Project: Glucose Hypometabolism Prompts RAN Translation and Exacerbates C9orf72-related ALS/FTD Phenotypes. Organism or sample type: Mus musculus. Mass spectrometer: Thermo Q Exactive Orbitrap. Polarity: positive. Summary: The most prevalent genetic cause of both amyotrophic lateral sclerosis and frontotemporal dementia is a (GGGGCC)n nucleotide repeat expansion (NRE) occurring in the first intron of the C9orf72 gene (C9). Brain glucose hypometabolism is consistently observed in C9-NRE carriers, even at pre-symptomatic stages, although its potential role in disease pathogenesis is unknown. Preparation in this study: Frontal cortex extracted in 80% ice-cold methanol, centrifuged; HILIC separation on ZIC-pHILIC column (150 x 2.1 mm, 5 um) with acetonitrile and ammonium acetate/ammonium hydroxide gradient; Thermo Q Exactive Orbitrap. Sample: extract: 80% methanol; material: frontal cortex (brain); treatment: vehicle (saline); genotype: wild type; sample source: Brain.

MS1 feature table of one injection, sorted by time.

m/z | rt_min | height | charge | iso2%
177.032 | 11.35 | 1.3e5 | - | -
474.135 | 11.35 | 8.0e4 | - | -
130.060 | 11.35 | 6.4e4 | - | -
460.191 | 11.35 | 6.2e4 | - | -
185.069 | 11.35 | 5.9e4 | - | -
165.112 | 11.35 | 5.0e4 | - | -
134.038 | 11.37 | 3.3e5 | - | -
232.139 | 11.37 | 3.2e5 | - | -
129.065 | 11.37 | 2.9e5 | - | -
178.008 | 11.37 | 1.9e5 | - | -
318.201 | 11.37 | 1.7e5 | - | -
431.070 | 11.37 | 1.1e5 | - | -
251.068 | 11.37 | 8.5e4 | - | -
184.080 | 11.37 | 7.7e4 | - | -
311.097 | 11.37 | 5.8e4 | - | -
127.061 | 11.37 | 5.2e4 | - | -
292.111 | 11.37 | 2.6e4 | - | -
459.183 | 11.37 | 2.4e4 | - | -
273.118 | 11.39 | 2.4e5 | - | -
452.154 | 11.39 | 1.8e5 | - | -
204.133 | 11.39 | 1.5e5 | - | -
115.050 | 11.39 | 1.4e5 | - | -
345.139 | 11.39 | 9.3e4 | - | -
212.103 | 11.39 | 8.4e4 | - | -
201.086 | 11.39 | 7.5e4 | - | -
314.073 | 11.39 | 6.9e4 | - | -
168.076 | 11.39 | 4.2e4 | - | -
306.074 | 11.41 | 2.7e5 | - | -
111.055 | 11.41 | 2.1e5 | - | -
233.158 | 11.41 | 1.6e5 | - | -
638.211 | 11.41 | 1.5e5 | - | -
281.096 | 11.41 | 1.2e5 | - | -
389.344 | 11.41 | 9.2e4 | - | -
172.152 | 11.41 | 8.2e4 | - | -
212.021 | 11.41 | 5.6e4 | - | -
155.117 | 11.41 | 5.4e4 | - | -
218.113 | 11.41 | 5.3e4 | - | -
247.127 | 11.41 | 4.1e4 | - | -
342.138 | 11.41 | 2.7e4 | - | -
291.128 | 11.41 | 2.4e4 | - | -
298.100 | 11.43 | 3.1e5 | 1 | -
259.091 | 11.43 | 1.1e5 | - | -
440.131 | 11.43 | 8.0e4 | - | -
306.939 | 11.43 | 6.8e4 | - | -
173.128 | 11.43 | 6.6e4 | - | -
523.203 | 11.43 | 5.3e4 | - | -
235.091 | 11.43 | 5.2e4 | - | -
323.000 | 11.43 | 2.7e4 | - | -
129.065 | 11.45 | 3.7e5 | - | -
277.115 | 11.45 | 1.7e5 | - | -
134.051 | 11.45 | 1.5e5 | - | -
275.133 | 11.45 | 1.5e5 | - | -
194.102 | 11.45 | 1.4e5 | - | -
267.081 | 11.45 | 1.4e5 | - | -
148.047 | 11.45 | 1.2e5 | - | -
242.062 | 11.45 | 1.2e5 | - | -
190.976 | 11.45 | 1.0e5 | - | -
247.047 | 11.45 | 8.2e4 | - | -
84.080 | 11.45 | 7.6e4 | - | -
426.045 | 11.45 | 7.4e4 | - | -
156.026 | 11.45 | 7.3e4 | - | -
134.033 | 11.45 | 6.1e4 | - | -
308.113 | 11.45 | 5.5e4 | - | -
234.146 | 11.47 | 2.8e5 | - | -
285.118 | 11.47 | 2.6e5 | 1 | -
288.117 | 11.47 | 1.5e5 | - | -
184.064 | 11.47 | 1.0e5 | - | -
444.235 | 11.47 | 8.9e4 | - | -
184.066 | 11.47 | 7.9e4 | - | -
234.096 | 11.47 | 7.1e4 | - | -
150.054 | 11.47 | 5.8e4 | - | -
165.065 | 11.47 | 4.6e4 | - | -
487.205 | 11.47 | 4.5e4 | - | -
230.139 | 11.47 | 4.3e4 | - | -
167.048 | 11.47 | 4.2e4 | - | -
145.133 | 11.47 | 2.7e4 | - | -
271.074 | 11.47 | 2.4e4 | - | -
134.070 | 11.47 | 2.4e4 | - | -
194.084 | 11.49 | 2.9e5 | - | -
151.086 | 11.49 | 1.1e5 | - | -
184.081 | 11.49 | 1.0e5 | - | -
84.080 | 11.49 | 8.7e4 | - | -
400.145 | 11.49 | 6.5e4 | - | -
102.066 | 11.49 | 5.0e4 | - | -
157.133 | 11.49 | 4.6e4 | - | -
165.136 | 11.49 | 3.9e4 | - | -
112.999 | 11.51 | 2.4e5 | - | -
276.154 | 11.51 | 2.3e5 | - | -
255.057 | 11.51 | 2.0e5 | - | -
241.030 | 11.51 | 1.7e5 | - | -
203.052 | 11.51 | 1.7e5 | - | -
438.051 | 11.51 | 1.5e5 | - | -
308.104 | 11.51 | 1.5e5 | - | -
244.078 | 11.51 | 1.4e5 | - | -
176.091 | 11.51 | 9.5e4 | - | -
154.026 | 11.51 | 9.0e4 | - | -
366.112 | 11.51 | 7.6e4 | - | -
208.081 | 11.51 | 7.1e4 | - | -
283.123 | 11.51 | 6.7e4 | - | -
154.086 | 11.51 | 6.4e4 | - | -
